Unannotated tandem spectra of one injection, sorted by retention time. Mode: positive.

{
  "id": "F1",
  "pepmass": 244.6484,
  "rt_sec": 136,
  "mass_to_charge": [226.1563, 217.1337, 147.1131, 130.0866, 129.1030, 121.0838, 120.0815, 103.0547, 98.0602, 84.0819],
  "y": [41, 77, 166, 349, 123, 127, 999, 192, 43, 268]
}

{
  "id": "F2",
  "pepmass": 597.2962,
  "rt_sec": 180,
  "mass_to_charge": [369.1451, 365.2228, 337.2281, 241.0858, 231.1010, 230.1610, 229.1582, 183.1522, 181.0994, 155.0842],
  "y": [155, 93, 169, 147, 94, 129, 999, 196, 106, 144]
}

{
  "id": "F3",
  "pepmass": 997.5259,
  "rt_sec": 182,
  "mass_to_charge": [997.5278, 685.3597, 684.3572, 656.3615, 571.2706, 524.3154, 475.2199, 474.2176, 363.1830, 314.1760],
  "y": [999, 196, 549, 94, 61, 62, 84, 360, 60, 170]
}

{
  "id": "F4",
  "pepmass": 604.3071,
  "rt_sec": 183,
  "mass_to_charge": [604.3055, 489.2410, 360.1961, 326.1756, 261.1273, 233.1322, 227.1064, 197.1317, 169.1367, 136.0781],
  "y": [484, 701, 375, 733, 999, 864, 795, 697, 558, 708]
}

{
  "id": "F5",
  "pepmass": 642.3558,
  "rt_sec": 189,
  "mass_to_charge": [473.2496, 472.2474, 455.2214, 355.1670, 227.1252, 226.1225, 211.1475, 198.1272, 183.1522, 115.0887],
  "y": [227, 763, 151, 364, 127, 999, 182, 255, 183, 139]
}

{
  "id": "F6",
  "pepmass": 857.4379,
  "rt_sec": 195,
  "mass_to_charge": [857.4384, 644.3391, 643.3376, 611.3112, 496.2816, 398.2156, 397.2121, 369.2171, 284.1276, 155.0835],
  "y": [168, 303, 999, 114, 256, 90, 486, 193, 553, 86]
}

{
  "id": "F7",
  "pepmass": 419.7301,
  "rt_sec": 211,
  "mass_to_charge": [399.2056, 337.2253, 252.1363, 245.1303, 230.1157, 217.1357, 213.0885, 183.1509, 155.0833, 127.0878],
  "y": [208, 384, 328, 385, 849, 649, 302, 601, 999, 208]
}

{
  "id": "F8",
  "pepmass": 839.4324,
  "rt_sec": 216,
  "mass_to_charge": [839.4370, 644.3353, 643.3326, 595.3128, 496.2788, 397.2103, 365.2205, 337.2258, 284.1263, 231.0990],
  "y": [857, 326, 872, 975, 331, 646, 823, 637, 999, 336]
}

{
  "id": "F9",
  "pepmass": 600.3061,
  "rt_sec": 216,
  "mass_to_charge": [338.1723, 264.1450, 263.1405, 257.1306, 229.1350, 209.1299, 201.1407, 181.1351, 153.1399, 132.0819],
  "y": [323, 193, 999, 555, 516, 615, 821, 384, 410, 391]
}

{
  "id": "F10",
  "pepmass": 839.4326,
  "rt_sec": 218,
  "mass_to_charge": [643.3336, 609.3434, 595.3192, 594.3287, 397.2101, 365.2212, 337.2256, 284.1259, 230.1152, 183.1504],
  "y": [225, 324, 628, 849, 229, 999, 788, 309, 328, 207]
}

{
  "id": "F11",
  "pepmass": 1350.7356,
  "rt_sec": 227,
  "mass_to_charge": [607.3083, 550.2891, 531.3015, 530.2988, 385.2450, 376.2238, 302.1511, 230.1589, 229.1561, 215.1394],
  "y": [84, 106, 276, 999, 92, 86, 98, 92, 735, 77]
}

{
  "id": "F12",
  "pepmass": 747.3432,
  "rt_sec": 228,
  "mass_to_charge": [747.3426, 358.1160, 357.1144, 245.1700, 244.1677, 232.0655, 229.1562, 226.1563, 147.1143, 129.1031],
  "y": [703, 76, 320, 135, 999, 72, 62, 134, 132, 76]
}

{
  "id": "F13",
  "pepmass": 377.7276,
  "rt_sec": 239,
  "mass_to_charge": [297.1987, 296.1957, 294.1803, 263.1373, 198.1322, 197.1285, 195.1107, 184.1390, 170.1375, 169.1333],
  "y": [98, 505, 106, 128, 102, 999, 60, 70, 66, 741]
}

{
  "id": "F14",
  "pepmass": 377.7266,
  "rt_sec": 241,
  "mass_to_charge": [296.1949, 294.1785, 263.1372, 198.1307, 197.1278, 195.1114, 184.1378, 170.1352, 169.1332, 120.0794],
  "y": [571, 96, 108, 99, 999, 59, 75, 82, 766, 82]
}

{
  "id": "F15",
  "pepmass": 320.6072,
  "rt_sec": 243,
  "mass_to_charge": [278.0199, 260.0988, 204.0518, 178.1332, 172.0258, 171.0423, 136.0070, 129.1022, 120.0803, 120.0448],
  "y": [362, 339, 414, 660, 346, 346, 339, 402, 459, 999]
}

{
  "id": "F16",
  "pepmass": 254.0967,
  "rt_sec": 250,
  "mass_to_charge": [247.0862, 205.0751, 183.0533, 182.0969, 182.0610, 169.0525, 164.0405, 150.0438, 144.0428, 120.0430],
  "y": [719, 432, 371, 580, 354, 441, 412, 999, 462, 417]
}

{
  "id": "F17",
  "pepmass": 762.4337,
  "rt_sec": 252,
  "mass_to_charge": [427.2556, 360.1901, 326.2054, 314.1705, 263.1383, 244.1286, 230.1163, 229.1535, 211.1449, 183.1488],
  "y": [444, 724, 445, 999, 630, 430, 333, 866, 330, 328]
}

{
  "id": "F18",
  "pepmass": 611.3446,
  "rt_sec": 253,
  "mass_to_charge": [583.3205, 455.2643, 342.1795, 296.1945, 245.1128, 229.1539, 217.1342, 197.1285, 169.1332, 120.0807],
  "y": [168, 158, 214, 276, 999, 130, 118, 321, 188, 133]
}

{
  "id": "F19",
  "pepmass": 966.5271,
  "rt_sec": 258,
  "mass_to_charge": [608.3439, 607.3422, 509.2780, 508.2749, 480.2791, 409.2076, 381.2110, 361.1934, 360.1910, 263.1372],
  "y": [34, 93, 42, 199, 48, 159, 36, 227, 999, 158]
}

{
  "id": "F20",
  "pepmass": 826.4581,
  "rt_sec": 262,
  "mass_to_charge": [725.4153, 583.3220, 344.1815, 329.1781, 326.2037, 296.1949, 230.1117, 229.1564, 229.1158, 227.1018],
  "y": [381, 322, 999, 326, 696, 379, 376, 433, 474, 585]
}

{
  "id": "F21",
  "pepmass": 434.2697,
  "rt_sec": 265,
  "mass_to_charge": [395.2632, 393.2484, 367.2694, 297.1974, 296.1951, 198.1332, 197.1282, 184.1382, 169.1335, 120.0806],
  "y": [575, 207, 147, 171, 963, 161, 999, 235, 639, 231]
}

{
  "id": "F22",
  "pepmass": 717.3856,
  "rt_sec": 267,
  "mass_to_charge": [583.3251, 508.2772, 409.2083, 381.2119, 310.1402, 245.1144, 229.1544, 169.1333, 148.0589, 86.0977],
  "y": [389, 318, 430, 352, 274, 999, 564, 368, 187, 182]
}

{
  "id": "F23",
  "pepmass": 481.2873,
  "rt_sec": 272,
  "mass_to_charge": [381.2871, 298.2473, 256.2365, 208.1026, 201.0857, 197.1309, 183.1475, 136.0763, 129.1038, 86.0961],
  "y": [390, 169, 999, 151, 151, 158, 152, 424, 179, 154]
}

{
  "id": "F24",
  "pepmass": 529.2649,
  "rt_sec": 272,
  "mass_to_charge": [380.1575, 339.0435, 284.1083, 283.1078, 256.1149, 255.1122, 229.1552, 228.1233, 227.1173, 130.0661],
  "y": [63, 53, 55, 180, 179, 999, 138, 149, 765, 140]
}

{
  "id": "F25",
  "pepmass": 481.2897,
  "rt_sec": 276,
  "mass_to_charge": [382.2905, 381.2862, 363.2715, 297.2711, 257.2421, 256.2389, 254.2582, 191.1470, 168.1420, 136.0766],
  "y": [116, 410, 112, 112, 175, 999, 141, 115, 158, 370]
}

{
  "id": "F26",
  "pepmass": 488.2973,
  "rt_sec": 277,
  "mass_to_charge": [381.2851, 257.2391, 256.2389, 254.2566, 235.1112, 230.0843, 211.1429, 200.1035, 168.1461, 136.0763],
  "y": [264, 249, 999, 128, 113, 122, 155, 214, 176, 330]
}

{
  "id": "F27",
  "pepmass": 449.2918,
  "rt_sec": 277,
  "mass_to_charge": [382.2886, 381.2858, 257.2410, 256.2383, 254.2592, 230.1131, 200.1040, 197.1283, 191.1465, 168.1433],
  "y": [77, 321, 159, 999, 121, 74, 113, 84, 70, 76]
}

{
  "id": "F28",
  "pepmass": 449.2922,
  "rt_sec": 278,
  "mass_to_charge": [382.2879, 381.2845, 257.2406, 256.2386, 254.2584, 241.0820, 201.0860, 200.1035, 191.1458, 177.1487],
  "y": [113, 373, 189, 999, 138, 81, 107, 154, 95, 85]
}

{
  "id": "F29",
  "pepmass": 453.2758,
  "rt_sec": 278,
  "mass_to_charge": [453.2774, 417.7592, 409.2383, 316.2712, 286.0673, 266.0451, 257.2409, 256.2377, 129.1037, 120.0831],
  "y": [134, 44, 57, 39, 40, 36, 121, 999, 55, 37]
}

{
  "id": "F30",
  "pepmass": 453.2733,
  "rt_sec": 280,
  "mass_to_charge": [453.2743, 266.0452, 257.2395, 256.2375, 240.0673, 213.0885, 172.1074, 156.0783, 120.0814, 102.0574],
  "y": [258, 154, 263, 999, 130, 142, 132, 157, 140, 131]
}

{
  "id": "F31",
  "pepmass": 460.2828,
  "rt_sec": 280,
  "mass_to_charge": [460.2835, 356.1797, 325.1392, 279.1396, 277.1499, 256.2387, 183.1478, 172.1113, 166.0855, 130.0639],
  "y": [430, 235, 217, 215, 204, 999, 251, 361, 213, 260]
}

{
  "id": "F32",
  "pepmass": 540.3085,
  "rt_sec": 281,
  "mass_to_charge": [508.2755, 473.2711, 395.2681, 381.2091, 376.2191, 217.1350, 197.1303, 169.1328, 120.0816, 116.0711],
  "y": [546, 835, 619, 564, 564, 474, 470, 999, 400, 711]
}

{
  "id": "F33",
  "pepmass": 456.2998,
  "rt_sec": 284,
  "mass_to_charge": [452.3566, 382.2874, 381.2853, 363.2744, 257.2429, 256.2384, 254.2577, 201.0843, 200.1014, 197.1283],
  "y": [107, 106, 329, 90, 128, 999, 129, 90, 149, 91]
}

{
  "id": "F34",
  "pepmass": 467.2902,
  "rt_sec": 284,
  "mass_to_charge": [467.2892, 458.2802, 435.2116, 432.2716, 431.7724, 367.7455, 257.2409, 256.2384, 235.1176, 233.1898],
  "y": [365, 61, 76, 76, 114, 68, 191, 999, 86, 61]
}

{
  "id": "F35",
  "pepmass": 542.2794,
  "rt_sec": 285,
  "mass_to_charge": [475.2257, 285.1949, 229.1522, 217.1335, 213.0879, 188.1424, 183.1508, 155.0814, 138.1289, 136.0742],
  "y": [569, 620, 703, 496, 710, 544, 686, 480, 999, 608]
}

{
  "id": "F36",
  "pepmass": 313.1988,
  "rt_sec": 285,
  "mass_to_charge": [313.1976, 274.1356, 273.1323, 256.2383, 254.2585, 213.0652, 206.0556, 185.0711, 178.0607, 167.0596],
  "y": [395, 310, 672, 876, 300, 295, 729, 723, 999, 452]
}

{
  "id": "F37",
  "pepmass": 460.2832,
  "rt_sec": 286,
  "mass_to_charge": [460.2819, 425.2659, 424.7663, 416.2553, 381.2846, 380.2591, 367.7432, 258.2436, 257.2414, 256.2389],
  "y": [302, 74, 55, 38, 47, 41, 39, 40, 224, 999]
}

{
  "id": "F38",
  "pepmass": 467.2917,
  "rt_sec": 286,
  "mass_to_charge": [467.2899, 458.2882, 431.7724, 409.2585, 367.7438, 336.7427, 257.2423, 256.2393, 235.1207, 233.1906],
  "y": [270, 76, 72, 70, 61, 69, 166, 999, 71, 117]
}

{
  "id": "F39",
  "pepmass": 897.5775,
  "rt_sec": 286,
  "mass_to_charge": [897.5771, 879.5657, 642.3412, 326.2076, 257.2460, 256.2393, 229.1557, 225.1210, 204.1015, 183.1555],
  "y": [999, 59, 34, 37, 45, 195, 66, 32, 33, 33]
}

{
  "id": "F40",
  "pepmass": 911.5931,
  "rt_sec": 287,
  "mass_to_charge": [911.5909, 894.5759, 656.3641, 257.2448, 256.2383, 245.1149, 244.1320, 230.1156, 218.1162, 183.1461],
  "y": [999, 48, 67, 69, 315, 47, 52, 48, 56, 59]
}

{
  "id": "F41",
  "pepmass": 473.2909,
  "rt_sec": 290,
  "mass_to_charge": [452.3564, 382.2903, 381.2865, 297.2683, 257.2416, 256.2386, 254.2591, 200.1042, 197.1284, 120.0814],
  "y": [127, 137, 365, 118, 148, 999, 218, 186, 111, 230]
}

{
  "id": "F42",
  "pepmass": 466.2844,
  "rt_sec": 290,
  "mass_to_charge": [381.2859, 280.2367, 257.2399, 256.2390, 254.2584, 197.1307, 191.1470, 170.0434, 155.1184, 120.0814],
  "y": [331, 101, 267, 999, 193, 151, 97, 89, 82, 393]
}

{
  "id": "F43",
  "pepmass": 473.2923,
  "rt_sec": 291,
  "mass_to_charge": [381.2885, 363.2739, 335.0870, 280.2372, 257.2400, 256.2388, 254.2578, 136.0761, 120.0817, 119.0839],
  "y": [295, 135, 237, 123, 192, 999, 149, 139, 485, 134]
}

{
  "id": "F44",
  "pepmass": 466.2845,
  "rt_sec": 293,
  "mass_to_charge": [431.7691, 382.2888, 381.2874, 257.2407, 256.2393, 254.2592, 215.1370, 191.1485, 120.0811, 86.0962],
  "y": [91, 76, 106, 281, 999, 143, 69, 80, 81, 69]
}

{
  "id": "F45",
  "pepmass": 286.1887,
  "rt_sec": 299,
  "mass_to_charge": [238.0954, 213.0656, 195.0585, 186.0754, 185.0710, 175.0153, 168.0627, 167.0608, 140.0500, 120.0822],
  "y": [200, 198, 116, 184, 639, 101, 142, 999, 180, 132]
}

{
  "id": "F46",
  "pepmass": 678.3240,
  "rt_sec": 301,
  "mass_to_charge": [450.1764, 353.1233, 326.2077, 326.1316, 325.1299, 258.0508, 229.1519, 211.1448, 183.1487, 116.0720],
  "y": [148, 766, 349, 208, 999, 164, 167, 659, 827, 135]
}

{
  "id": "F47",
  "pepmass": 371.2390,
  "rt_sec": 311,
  "mass_to_charge": [371.2387, 367.1487, 329.1938, 307.0708, 273.1310, 261.0652, 229.0606, 211.0444, 199.0876, 84.0799],
  "y": [999, 64, 137, 51, 54, 79, 82, 61, 55, 63]
}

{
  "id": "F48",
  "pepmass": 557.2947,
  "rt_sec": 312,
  "mass_to_charge": [432.2084, 360.1921, 317.0871, 295.1674, 285.1346, 263.1380, 233.1859, 229.1592, 199.1410, 195.1161],
  "y": [210, 516, 220, 317, 214, 999, 326, 233, 247, 233]
}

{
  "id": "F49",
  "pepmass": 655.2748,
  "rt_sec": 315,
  "mass_to_charge": [655.2772, 653.2096, 601.2982, 597.2683, 596.2583, 523.2188, 351.0161, 330.9906, 305.2093, 116.0712],
  "y": [999, 19, 21, 24, 48, 20, 20, 22, 25, 20]
}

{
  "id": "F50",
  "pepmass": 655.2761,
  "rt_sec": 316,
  "mass_to_charge": [655.2775, 597.2643, 596.2648],
  "y": [999, 8, 26]
}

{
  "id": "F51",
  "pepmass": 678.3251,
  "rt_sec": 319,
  "mass_to_charge": [450.1771, 354.1268, 353.1234, 326.2073, 326.1323, 325.1288, 258.0527, 211.1450, 183.1493, 116.0712],
  "y": [232, 279, 815, 222, 347, 954, 466, 562, 999, 270]
}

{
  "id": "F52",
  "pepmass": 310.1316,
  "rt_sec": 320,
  "mass_to_charge": [176.1169, 174.0521, 167.0615, 148.0395, 146.0877, 146.0594, 120.0469, 111.0755, 110.0700, 93.0463],
  "y": [129, 131, 129, 525, 177, 999, 556, 140, 145, 129]
}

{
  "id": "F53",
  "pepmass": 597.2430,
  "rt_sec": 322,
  "mass_to_charge": [291.0046, 272.2301, 271.2271, 263.1450, 234.9778, 229.0489, 211.0368, 173.0213, 155.0108, 98.9843],
  "y": [32, 221, 999, 32, 53, 50, 31, 40, 291, 72]
}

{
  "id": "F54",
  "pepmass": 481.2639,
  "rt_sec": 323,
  "mass_to_charge": [481.2592, 437.1990, 421.1785, 292.2399, 252.1372, 188.0717, 172.0948, 146.0600, 130.0504, 129.1015],
  "y": [999, 96, 117, 93, 96, 190, 99, 198, 91, 114]
}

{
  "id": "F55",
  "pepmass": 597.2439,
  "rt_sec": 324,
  "mass_to_charge": [273.2349, 272.2294, 271.2264, 234.9738, 229.0461, 215.2026, 173.0194, 155.0111, 123.1180, 109.0997],
  "y": [54, 202, 999, 45, 77, 38, 58, 255, 37, 42]
}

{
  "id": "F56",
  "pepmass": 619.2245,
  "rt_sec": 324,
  "mass_to_charge": [619.2250, 558.0211, 540.0064, 477.9893, 475.9910, 349.0057, 331.9596, 271.2283, 269.0410, 195.0017],
  "y": [999, 740, 939, 470, 532, 869, 391, 859, 393, 543]
}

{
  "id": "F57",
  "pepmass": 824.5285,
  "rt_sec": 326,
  "mass_to_charge": [824.5217, 822.5116, 804.4965, 556.3533, 476.2965, 475.2967, 328.2240, 247.1451, 215.1395, 201.1255],
  "y": [277, 308, 361, 252, 287, 305, 561, 300, 999, 478]
}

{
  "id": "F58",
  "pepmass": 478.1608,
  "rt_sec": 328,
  "mass_to_charge": [415.1491, 329.0984, 327.0751, 315.0717, 301.0927, 299.0819, 297.1234, 237.0677, 120.0467, 110.0730],
  "y": [726, 458, 866, 522, 526, 999, 469, 636, 409, 492]
}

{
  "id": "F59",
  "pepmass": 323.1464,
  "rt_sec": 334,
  "mass_to_charge": [323.1450, 303.1913, 290.0162, 260.0107, 253.0918, 194.9538, 186.0101, 185.0733, 127.0216, 86.0483],
  "y": [999, 198, 247, 245, 195, 193, 284, 325, 211, 198]
}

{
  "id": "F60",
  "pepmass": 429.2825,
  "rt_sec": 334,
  "mass_to_charge": [429.2822, 408.7363, 399.7144, 387.2371, 288.1494, 258.9936, 211.1520, 205.0814, 198.0685, 188.1479],
  "y": [999, 28, 38, 151, 26, 26, 27, 28, 27, 39]
}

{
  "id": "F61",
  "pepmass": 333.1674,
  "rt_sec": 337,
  "mass_to_charge": [333.1653, 315.1975, 313.1072, 288.1391, 277.1028, 212.0952, 195.1778, 173.1328, 110.0290, 107.0902],
  "y": [999, 142, 135, 132, 193, 139, 132, 146, 144, 142]
}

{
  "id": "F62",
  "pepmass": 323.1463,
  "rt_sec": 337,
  "mass_to_charge": [323.1463, 308.0437, 278.0224, 252.1252, 251.1248, 246.9892, 238.1384, 120.0516, 84.9619, 84.0811],
  "y": [999, 92, 154, 104, 264, 109, 89, 89, 110, 105]
}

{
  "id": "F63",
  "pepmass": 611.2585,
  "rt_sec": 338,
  "mass_to_charge": [389.6550, 287.2549, 286.2458, 285.2415, 263.7948, 229.2168, 229.0413, 169.1490, 155.0125, 109.1035],
  "y": [67, 80, 256, 999, 67, 102, 78, 69, 99, 103]
}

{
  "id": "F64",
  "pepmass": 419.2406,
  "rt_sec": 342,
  "mass_to_charge": [419.2411, 363.1600, 288.1255, 274.9518, 235.9929, 223.1695, 221.9714, 187.9070, 187.1463, 131.0451],
  "y": [999, 128, 169, 116, 118, 119, 138, 110, 135, 114]
}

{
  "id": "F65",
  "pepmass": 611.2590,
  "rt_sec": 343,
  "mass_to_charge": [287.2469, 286.2451, 285.2430, 234.9771, 229.0480, 211.0373, 173.0229, 155.0109, 98.9843],
  "y": [40, 238, 999, 51, 51, 31, 50, 240, 50]
}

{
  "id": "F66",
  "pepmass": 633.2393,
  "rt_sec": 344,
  "mass_to_charge": [633.2393, 479.2365, 423.0436, 349.0053, 330.9948, 285.2417, 269.0407, 256.9595, 195.0019, 176.9928],
  "y": [999, 175, 177, 783, 437, 669, 316, 357, 335, 231]
}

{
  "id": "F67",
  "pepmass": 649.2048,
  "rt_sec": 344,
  "mass_to_charge": [575.1763, 558.1499, 557.1588, 495.1979, 382.9804, 364.9693, 346.9606, 308.9455, 290.9356, 252.9194],
  "y": [279, 202, 922, 209, 445, 838, 390, 999, 317, 224]
}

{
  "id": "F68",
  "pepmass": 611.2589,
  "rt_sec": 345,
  "mass_to_charge": [286.2461, 285.2426, 234.9784, 229.0493, 211.0386, 173.0207, 155.0111, 98.9844],
  "y": [149, 999, 41, 36, 35, 32, 207, 59]
}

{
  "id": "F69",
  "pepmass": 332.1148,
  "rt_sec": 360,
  "mass_to_charge": [308.9455, 290.9349, 270.9299, 252.9164, 234.9053, 210.9660, 172.9534, 163.9816, 154.9437, 136.9326],
  "y": [851, 915, 291, 872, 785, 632, 665, 268, 999, 865]
}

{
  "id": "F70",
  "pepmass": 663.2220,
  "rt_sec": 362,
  "mass_to_charge": [572.1786, 571.1735, 515.1469, 438.1953, 437.1901, 382.9807, 364.9712, 308.9442, 299.2585, 290.9337],
  "y": [374, 741, 385, 227, 368, 263, 737, 999, 254, 333]
}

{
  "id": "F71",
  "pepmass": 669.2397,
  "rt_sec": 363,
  "mass_to_charge": [669.2335, 577.1914, 515.2415, 437.1953, 424.1878, 423.1903, 352.9763, 300.2660, 291.0201, 198.9726],
  "y": [999, 350, 420, 285, 234, 766, 554, 298, 276, 784]
}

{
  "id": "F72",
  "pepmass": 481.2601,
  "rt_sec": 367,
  "mass_to_charge": [481.2622, 479.2390, 468.9054, 311.1967, 285.2395, 281.1268, 254.0979, 219.9504, 167.0897, 161.1362],
  "y": [999, 58, 58, 58, 117, 62, 77, 61, 76, 62]
}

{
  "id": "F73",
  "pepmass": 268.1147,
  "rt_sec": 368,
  "mass_to_charge": [186.2227, 172.9533, 171.0362, 159.9322, 138.0556, 136.9294, 110.9777, 101.0586, 98.9804, 84.0810],
  "y": [999, 485, 456, 439, 473, 600, 439, 947, 519, 514]
}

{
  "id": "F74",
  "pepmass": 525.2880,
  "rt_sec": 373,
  "mass_to_charge": [525.2858, 351.1510, 315.1824, 310.1916, 289.7000, 287.0996, 186.1075, 138.9641, 131.0838, 98.9785],
  "y": [999, 84, 111, 73, 74, 109, 70, 74, 69, 93]
}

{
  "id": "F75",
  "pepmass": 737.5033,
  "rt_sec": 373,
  "mass_to_charge": [737.5007, 677.4139, 599.1962, 563.5037, 527.0615, 415.5043, 326.9069, 321.1390, 229.1511, 172.0986],
  "y": [999, 52, 46, 46, 44, 46, 45, 46, 46, 67]
}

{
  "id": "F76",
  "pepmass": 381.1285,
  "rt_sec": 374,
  "mass_to_charge": [381.1316, 341.1948, 319.0476, 283.1298, 224.9725, 219.1780, 204.1285, 199.0260, 162.0761, 97.0811],
  "y": [999, 152, 117, 113, 128, 117, 115, 134, 118, 117]
}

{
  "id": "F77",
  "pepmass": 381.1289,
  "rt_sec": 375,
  "mass_to_charge": [381.1303, 359.2649, 319.2283, 313.1652, 308.9384, 219.1811, 162.0582, 160.9643, 156.0766, 105.0347],
  "y": [999, 127, 114, 115, 130, 156, 117, 120, 115, 120]
}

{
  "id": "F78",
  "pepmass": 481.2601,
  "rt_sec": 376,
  "mass_to_charge": [481.2614, 479.2849, 430.8082, 291.0273, 254.0998, 227.2169, 212.0947, 172.0949, 120.0862, 86.0979],
  "y": [999, 78, 67, 65, 74, 68, 79, 92, 64, 91]
}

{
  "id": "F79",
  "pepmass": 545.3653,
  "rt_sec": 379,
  "mass_to_charge": [545.3648, 503.3157, 490.0186, 353.1664, 343.1181, 335.1458, 323.1613, 302.1808, 301.1748, 279.0874],
  "y": [999, 31, 25, 21, 21, 36, 25, 27, 22, 20]
}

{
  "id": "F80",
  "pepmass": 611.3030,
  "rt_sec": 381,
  "mass_to_charge": [611.3062, 556.2436, 555.2393, 500.1856, 499.1772, 444.1154, 443.1149, 387.0522, 331.1854, 295.0605],
  "y": [248, 183, 585, 205, 999, 265, 823, 520, 161, 158]
}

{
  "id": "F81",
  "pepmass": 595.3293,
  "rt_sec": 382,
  "mass_to_charge": [595.3339, 539.2639, 354.1606, 353.1626, 336.1560, 335.1523, 323.1600, 317.1443, 301.1746, 271.2260],
  "y": [284, 115, 172, 684, 189, 999, 136, 275, 88, 92]
}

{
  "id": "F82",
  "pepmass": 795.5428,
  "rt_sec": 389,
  "mass_to_charge": [795.5404, 734.3256, 634.9521, 495.9323, 383.9820, 297.1978, 223.1189, 187.0359, 149.0382, 86.0998],
  "y": [999, 29, 27, 29, 27, 27, 27, 27, 29, 28]
}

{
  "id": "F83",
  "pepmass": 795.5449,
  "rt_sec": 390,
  "mass_to_charge": [795.5440, 793.7847, 603.1532, 419.2482, 393.2611, 377.2342, 322.1726, 198.9743, 169.0532, 155.0801],
  "y": [999, 28, 30, 35, 34, 28, 30, 30, 29, 28]
}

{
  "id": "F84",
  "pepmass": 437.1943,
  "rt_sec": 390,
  "mass_to_charge": [437.1945, 412.6685, 296.9785, 287.1455, 266.1241, 233.0673, 228.9794, 221.0997, 155.0009, 130.0870],
  "y": [999, 296, 251, 340, 282, 261, 346, 282, 306, 391]
}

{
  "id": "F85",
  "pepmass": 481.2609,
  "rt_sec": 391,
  "mass_to_charge": [481.2591, 414.3581, 305.1561, 291.1581, 254.1000, 253.1183, 183.0933, 172.0968, 138.1123, 91.0381],
  "y": [999, 100, 93, 111, 129, 96, 94, 295, 103, 103]
}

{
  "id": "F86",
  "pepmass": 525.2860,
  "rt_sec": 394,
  "mass_to_charge": [525.2864, 479.2668, 465.2472, 353.1181, 303.2010, 301.0898, 242.0840, 211.0968, 140.0699, 87.0431],
  "y": [999, 80, 75, 95, 90, 68, 110, 187, 66, 76]
}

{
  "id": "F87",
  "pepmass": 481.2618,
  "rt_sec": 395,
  "mass_to_charge": [481.2616, 479.2014, 315.0835, 254.0984, 217.1176, 197.0093, 145.0013, 87.0598, 87.0450, 86.0980],
  "y": [999, 91, 114, 124, 90, 90, 94, 86, 117, 88]
}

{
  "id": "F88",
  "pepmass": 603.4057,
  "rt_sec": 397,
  "mass_to_charge": [603.4080, 561.3586, 418.9382, 333.1976, 321.2030, 257.0998, 240.0809, 208.8961, 157.1042, 102.0534],
  "y": [999, 61, 29, 27, 30, 28, 37, 26, 31, 26]
}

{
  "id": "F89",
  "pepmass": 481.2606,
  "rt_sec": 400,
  "mass_to_charge": [481.2613, 479.2715, 357.1887, 335.8407, 262.9688, 254.1004, 240.0878, 190.1329, 172.0956, 164.9254],
  "y": [999, 94, 87, 81, 78, 112, 110, 80, 102, 77]
}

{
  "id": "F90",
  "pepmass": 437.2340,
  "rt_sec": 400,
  "mass_to_charge": [437.2345, 435.1911, 378.1964, 294.1756, 248.1181, 227.1154, 212.0886, 173.0543, 172.0998, 87.0422],
  "y": [999, 78, 81, 78, 77, 86, 104, 80, 77, 76]
}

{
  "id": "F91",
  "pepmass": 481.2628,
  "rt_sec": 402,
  "mass_to_charge": [481.2626, 452.2262, 269.2067, 172.0937, 154.0892, 128.0339, 116.0069, 110.0750, 84.9619, 45.9525],
  "y": [999, 121, 104, 290, 81, 126, 81, 98, 103, 80]
}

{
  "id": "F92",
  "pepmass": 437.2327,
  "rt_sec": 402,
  "mass_to_charge": [437.2347, 398.2400, 369.1590, 327.1837, 296.1469, 266.0271, 251.0104, 240.1426, 161.0984, 130.0843],
  "y": [999, 84, 94, 76, 79, 76, 74, 73, 73, 112]
}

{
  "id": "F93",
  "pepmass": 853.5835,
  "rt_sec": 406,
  "mass_to_charge": [853.5868, 838.7264, 658.3201, 583.2725, 535.0367, 478.5013, 473.1408, 332.9548, 264.1533, 116.8950],
  "y": [999, 19, 17, 19, 18, 20, 20, 17, 17, 19]
}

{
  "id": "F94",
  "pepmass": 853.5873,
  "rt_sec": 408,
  "mass_to_charge": [853.5845, 468.1828, 412.0555, 402.0974, 373.2213, 287.1649, 278.0723, 246.1153, 235.1083, 205.0557],
  "y": [999, 19, 19, 23, 24, 25, 21, 21, 19, 19]
}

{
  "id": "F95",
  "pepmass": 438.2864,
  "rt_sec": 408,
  "mass_to_charge": [438.2843, 343.0410, 299.1031, 249.1841, 199.1160, 195.1002, 195.0224, 192.1130, 151.0570, 144.0694],
  "y": [999, 232, 212, 203, 209, 217, 212, 209, 232, 264]
}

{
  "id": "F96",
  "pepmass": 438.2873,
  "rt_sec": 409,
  "mass_to_charge": [438.2876, 347.9661, 305.1391, 281.1701, 217.1909, 201.1209, 195.1195, 187.0062, 170.1199, 149.0238],
  "y": [999, 244, 225, 280, 241, 234, 260, 251, 225, 228]
}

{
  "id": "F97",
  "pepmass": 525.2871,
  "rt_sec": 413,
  "mass_to_charge": [525.2880, 523.2648, 410.2298, 356.1793, 321.2391, 261.0675, 195.0669, 172.0990, 137.0610, 120.9923],
  "y": [999, 154, 115, 119, 129, 133, 119, 166, 115, 132]
}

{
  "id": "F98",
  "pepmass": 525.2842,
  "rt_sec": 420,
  "mass_to_charge": [525.2892, 365.1324, 361.0918, 356.0067, 353.2055, 335.1909, 244.1640, 172.0932, 122.0595, 94.0673],
  "y": [999, 88, 86, 88, 119, 131, 81, 117, 87, 86]
}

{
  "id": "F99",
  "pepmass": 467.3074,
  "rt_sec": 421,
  "mass_to_charge": [467.3091, 465.5329, 452.2688, 407.1902, 388.2491, 320.0039, 305.1427, 243.0502, 174.0916, 77.0389],
  "y": [999, 73, 91, 100, 111, 99, 72, 73, 126, 90]
}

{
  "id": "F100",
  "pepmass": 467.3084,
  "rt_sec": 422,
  "mass_to_charge": [467.3094, 407.2150, 384.3257, 331.2059, 329.2007, 231.1235, 212.0918, 203.1162, 194.1011, 172.0954],
  "y": [999, 52, 60, 103, 54, 52, 52, 60, 51, 108]
}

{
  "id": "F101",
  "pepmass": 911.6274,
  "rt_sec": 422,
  "mass_to_charge": [911.6282, 775.9659, 679.4702, 631.6866, 458.7173, 322.1696, 313.0231, 299.0861, 117.0886, 87.0451],
  "y": [999, 17, 17, 17, 17, 17, 18, 17, 17, 24]
}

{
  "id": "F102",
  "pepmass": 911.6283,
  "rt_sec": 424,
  "mass_to_charge": [911.6282, 798.5488, 724.0884, 593.6195, 511.1931, 492.0810, 486.0366, 442.3101, 398.9978, 225.0894],
  "y": [999, 21, 19, 22, 20, 21, 23, 20, 19, 20]
}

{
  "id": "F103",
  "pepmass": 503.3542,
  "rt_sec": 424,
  "mass_to_charge": [503.3572, 467.3064, 279.2261, 277.2081, 271.9939, 271.2338, 259.1207, 247.0896, 164.0921, 136.1087],
  "y": [999, 95, 93, 84, 93, 78, 82, 82, 81, 78]
}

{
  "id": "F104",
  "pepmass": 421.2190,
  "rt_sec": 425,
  "mass_to_charge": [421.2198, 349.1963, 333.9462, 287.1551, 267.1246, 248.1687, 219.0437, 169.0976, 150.0303, 107.0513],
  "y": [999, 142, 151, 117, 162, 126, 128, 118, 115, 123]
}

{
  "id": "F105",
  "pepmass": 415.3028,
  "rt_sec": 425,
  "mass_to_charge": [415.3028, 387.2501, 375.1571, 235.1574, 212.0862, 146.0711, 133.0692, 120.0540, 119.0863, 86.0963],
  "y": [999, 32, 45, 32, 47, 35, 33, 35, 45, 34]
}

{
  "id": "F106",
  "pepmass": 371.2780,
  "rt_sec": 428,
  "mass_to_charge": [371.2769, 369.2091, 329.1647, 305.1706, 291.0553, 169.0122, 167.0006, 134.1077, 108.0077, 87.9711],
  "y": [999, 155, 133, 156, 141, 153, 124, 143, 164, 133]
}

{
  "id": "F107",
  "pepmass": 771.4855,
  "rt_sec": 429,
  "mass_to_charge": [771.4867, 702.0339, 625.2338, 585.3088, 564.6659, 492.1427, 472.9136, 328.9413, 244.0586, 172.1093],
  "y": [999, 75, 83, 96, 81, 74, 75, 82, 86, 80]
}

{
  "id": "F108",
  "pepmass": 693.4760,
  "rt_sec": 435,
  "mass_to_charge": [693.4763, 682.0168, 467.2026, 421.9479, 347.2993, 345.2797, 225.0535, 175.8823, 157.1244, 93.0732],
  "y": [999, 145, 143, 149, 119, 111, 116, 154, 121, 143]
}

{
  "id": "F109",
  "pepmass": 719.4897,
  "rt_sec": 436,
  "mass_to_charge": [719.4922, 467.2061, 389.0357, 382.9551, 327.2516, 327.1590, 273.1456, 237.1612, 164.9257, 131.1136],
  "y": [999, 54, 49, 50, 48, 63, 57, 57, 48, 49]
}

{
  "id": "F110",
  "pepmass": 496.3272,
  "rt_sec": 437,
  "mass_to_charge": [496.3307, 479.2516, 447.2890, 371.2317, 322.1651, 301.1324, 235.1297, 172.0967, 158.9603, 129.0640],
  "y": [999, 42, 44, 42, 38, 42, 41, 39, 41, 31]
}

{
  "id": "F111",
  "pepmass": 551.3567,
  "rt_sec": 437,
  "mass_to_charge": [551.3547, 472.2650, 368.9340, 364.2413, 323.2082, 298.1689, 260.1145, 230.0157, 215.0986, 95.0493],
  "y": [999, 90, 84, 82, 90, 116, 82, 84, 82, 104]
}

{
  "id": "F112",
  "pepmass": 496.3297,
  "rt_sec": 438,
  "mass_to_charge": [496.3284, 447.5298, 447.2885, 389.2525, 300.0770, 285.0770, 267.1025, 227.1247, 175.0792, 117.0892],
  "y": [999, 32, 51, 34, 25, 31, 24, 26, 32, 31]
}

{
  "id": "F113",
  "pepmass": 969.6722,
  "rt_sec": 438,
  "mass_to_charge": [969.6701, 967.4238, 907.4522, 571.5069, 494.1287, 325.2418, 317.2329, 225.0803, 209.0458, 177.0151],
  "y": [999, 14, 43, 14, 17, 19, 17, 16, 15, 17]
}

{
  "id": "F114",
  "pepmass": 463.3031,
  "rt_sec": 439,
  "mass_to_charge": [463.3018, 420.2101, 384.1580, 371.7112, 355.0772, 337.1774, 337.0955, 186.0860, 172.0953, 70.9144],
  "y": [999, 55, 53, 55, 74, 63, 53, 77, 118, 50]
}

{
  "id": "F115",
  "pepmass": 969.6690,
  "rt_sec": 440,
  "mass_to_charge": [969.6685, 838.3129, 660.3011, 525.4023, 358.7274, 317.1975, 160.0381, 160.0029, 117.0899, 86.0963],
  "y": [999, 15, 16, 15, 15, 15, 17, 16, 16, 15]
}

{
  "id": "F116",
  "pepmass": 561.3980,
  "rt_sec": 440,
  "mass_to_charge": [561.3954, 559.2795, 502.3171, 470.5604, 450.2084, 411.6605, 346.2074, 299.9290, 295.0844, 217.1120],
  "y": [999, 68, 81, 73, 70, 65, 66, 61, 62, 80]
}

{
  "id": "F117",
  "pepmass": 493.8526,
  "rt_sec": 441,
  "mass_to_charge": [447.2921, 389.2462, 347.1660, 322.1626, 304.1489, 256.1831, 254.1001, 223.1303, 213.1122, 186.1267],
  "y": [282, 400, 389, 999, 341, 272, 324, 348, 265, 255]
}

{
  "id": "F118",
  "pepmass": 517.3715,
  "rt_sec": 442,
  "mass_to_charge": [517.3695, 513.6813, 473.2982, 327.2260, 271.0864, 173.1331, 172.0961, 144.0051, 142.9384, 124.0285],
  "y": [999, 120, 120, 104, 107, 193, 188, 123, 101, 121]
}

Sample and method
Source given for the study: environmental samples
MS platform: maXis
Study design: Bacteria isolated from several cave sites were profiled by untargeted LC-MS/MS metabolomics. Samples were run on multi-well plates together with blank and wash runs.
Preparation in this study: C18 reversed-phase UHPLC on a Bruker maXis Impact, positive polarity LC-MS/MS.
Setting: cave
Material: bacterial isolate
Dataset: Cave Bacteria Metabolic Profiling
